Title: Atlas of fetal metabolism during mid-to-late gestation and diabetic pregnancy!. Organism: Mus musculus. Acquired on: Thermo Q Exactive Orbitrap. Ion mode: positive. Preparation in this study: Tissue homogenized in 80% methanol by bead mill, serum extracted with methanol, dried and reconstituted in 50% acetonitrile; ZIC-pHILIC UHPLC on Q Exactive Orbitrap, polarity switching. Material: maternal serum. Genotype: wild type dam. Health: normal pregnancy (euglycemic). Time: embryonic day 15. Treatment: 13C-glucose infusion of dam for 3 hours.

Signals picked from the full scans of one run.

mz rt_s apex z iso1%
151.055 300 6.3e4 - -
102.055 300 5.7e4 - -
249.060 300 5.3e4 - -
118.064 300 4.4e4 - -
150.083 300 4.4e4 - -
174.123 300 4.1e4 - -
198.076 300 4.0e4 - -
765.224 300 3.3e4 - -
208.190 300 3.1e4 - -
393.175 304 3.3e5 1 34
150.079 304 2.0e5 - -
170.059 304 1.5e5 - -
134.133 304 1.5e5 - -
150.008 304 1.4e5 - -
205.174 304 1.1e5 - -
205.088 304 8.0e4 - -
188.097 304 5.9e4 - -
169.058 304 4.9e4 - -
176.128 304 4.8e4 - -
336.191 304 3.9e4 - -
101.071 304 3.7e4 - -
174.148 304 3.6e4 - -
142.065 304 3.4e4 - -
134.096 304 3.4e4 - -
205.056 304 3.3e4 - -
282.144 304 3.0e4 - -
293.153 304 3.0e4 - -
237.195 304 2.7e4 - -
358.226 304 2.5e4 - -
159.091 307 1.9e5 - -
286.158 307 1.6e5 - -
118.065 307 1.5e5 - -
134.100 307 1.5e5 - -
119.016 307 1.4e5 - -
206.094 307 1.1e5 - -
172.060 307 9.5e4 - -
138.036 307 7.0e4 - -
251.195 307 6.4e4 - -
263.159 307 6.2e4 - -
98.097 307 6.0e4 - -
443.227 307 5.8e4 - -
308.159 307 5.6e4 - -
296.126 307 5.5e4 - -
422.201 307 4.5e4 - -
143.072 307 4.5e4 - -
160.075 307 3.6e4 - -
336.175 307 3.5e4 - -
118.073 310 3.9e5 - -
144.080 310 2.9e5 - -
136.042 310 1.3e5 - -
205.066 310 1.3e5 - -
150.039 310 1.3e5 - -
205.130 310 1.1e5 - -
150.106 310 1.0e5 - -
134.122 310 1.0e5 - -
278.170 310 9.4e4 - -
150.065 310 9.3e4 - -
134.121 310 8.7e4 - -
327.007 310 8.1e4 - -
173.128 310 7.8e4 - -
351.165 310 7.1e4 - -
427.122 310 6.8e4 - -
426.185 310 6.3e4 - -
188.002 310 5.4e4 - -
130.064 310 5.2e4 - -
244.117 310 4.3e4 - -
367.149 310 4.0e4 - -
338.085 310 3.8e4 - -
467.248 310 3.7e4 - -
231.169 310 3.6e4 - -
178.107 310 3.5e4 - -
171.076 310 3.3e4 - -
245.160 310 3.2e4 - -
289.138 310 3.1e4 - -
339.154 310 2.7e4 - -
165.113 310 2.7e4 - -
129.066 313 3.2e5 - -
116.107 313 3.1e5 - -
218.113 313 2.3e5 1 19
213.122 313 2.1e5 1 13
483.117 313 1.2e5 1 23
205.017 313 8.6e4 - -
509.114 313 7.8e4 - -
182.081 313 4.4e4 - -
353.190 313 4.4e4 - -
329.004 313 2.7e4 - -
142.086 313 2.5e4 - -
132.065 316 3.7e5 - -
114.055 316 3.5e5 - -
208.059 316 1.6e5 - -
134.135 316 1.4e5 - -
134.076 316 1.4e5 - -
199.063 316 1.2e5 - -
162.112 316 1.1e5 - -
212.082 316 9.5e4 - -
134.159 316 9.3e4 - -
281.266 316 8.5e4 - -
410.122 316 8.1e4 - -
138.072 316 7.8e4 - -
299.304 316 7.0e4 - -
134.113 316 6.7e4 - -
612.174 316 6.0e4 - -
205.118 316 5.3e4 - -
135.114 316 5.3e4 - -
428.079 316 5.2e4 - -
571.057 316 5.0e4 - -
232.117 316 4.5e4 - -
301.010 316 4.5e4 - -
436.118 316 4.5e4 - -
297.289 316 4.3e4 - -
138.098 316 4.2e4 - -
654.329 316 3.9e4 - -
543.233 316 3.8e4 - -
759.569 316 3.7e4 - -
691.147 316 3.2e4 - -
616.228 316 3.2e4 - -
246.133 316 3.1e4 - -
187.180 316 2.8e4 - -
155.106 316 2.6e4 - -
261.084 319 2.8e5 - -
157.060 319 2.7e5 - -
261.143 319 2.6e5 1 18
200.975 319 2.4e5 - -
613.171 319 2.2e5 1 20
184.071 319 1.8e5 - -
201.022 319 1.7e5 - -
159.076 319 1.5e5 - -
504.322 319 1.5e5 - -
347.120 319 1.5e5 - -
201.125 319 1.5e5 - -
336.086 319 9.8e4 - -
532.190 319 8.6e4 - -
205.081 319 8.4e4 - -
540.176 319 8.1e4 - -
301.149 319 8.0e4 - -
82.989 319 7.7e4 - -
86.060 319 7.5e4 - -
359.120 319 7.2e4 - -
605.185 319 6.5e4 - -
138.012 319 6.5e4 - -
276.195 319 6.3e4 - -
200.122 319 5.8e4 - -
509.040 319 5.6e4 - -
276.079 319 4.9e4 - -
342.147 319 4.7e4 - -
212.136 319 4.6e4 - -
212.054 319 3.8e4 - -
182.048 319 3.5e4 - -
228.195 319 3.0e4 - -
134.127 319 2.6e4 - -
171.137 319 2.5e4 - -
222.096 322 3.3e5 1 10
409.081 322 2.9e5 - -
371.156 322 2.7e5 1 16
239.007 322 2.6e5 - -
204.086 322 2.5e5 - -
279.028 322 2.3e5 - -
293.097 322 2.1e5 - -
119.070 322 1.7e5 - -
232.094 322 1.5e5 - -
315.157 322 1.3e5 - -
194.048 322 1.1e5 - -
315.079 322 1.1e5 - -
137.080 322 1.1e5 - -
412.138 322 1.1e5 - -
146.027 322 1.0e5 - -
501.054 322 9.4e4 - -
295.128 322 9.2e4 - -
165.031 322 9.1e4 - -
400.243 322 8.9e4 - -
443.052 322 8.9e4 - -
101.060 322 8.9e4 - -
408.085 322 8.1e4 - -
322.051 322 8.0e4 - -
263.123 322 8.0e4 - -
307.112 322 6.6e4 - -
339.094 322 6.2e4 - -
246.109 322 6.0e4 - -
461.188 322 5.7e4 - -
244.074 322 5.0e4 - -
382.091 322 4.7e4 - -
527.051 322 4.5e4 - -
158.081 322 4.3e4 - -
469.048 322 4.3e4 - -
642.150 322 4.3e4 - -
512.145 322 4.1e4 - -
257.112 322 3.8e4 - -
287.014 322 3.7e4 - -
275.123 322 3.6e4 - -
154.049 322 3.4e4 - -
380.130 322 3.3e4 - -
266.122 322 3.0e4 - -
166.143 322 2.6e4 - -
207.123 322 2.1e4 - -
434.120 325 3.8e5 1 16
444.136 325 3.2e5 1 15
623.122 325 2.8e5 1 19
201.129 325 2.0e5 - -
147.112 325 2.0e5 - -
816.219 325 1.9e5 1 49
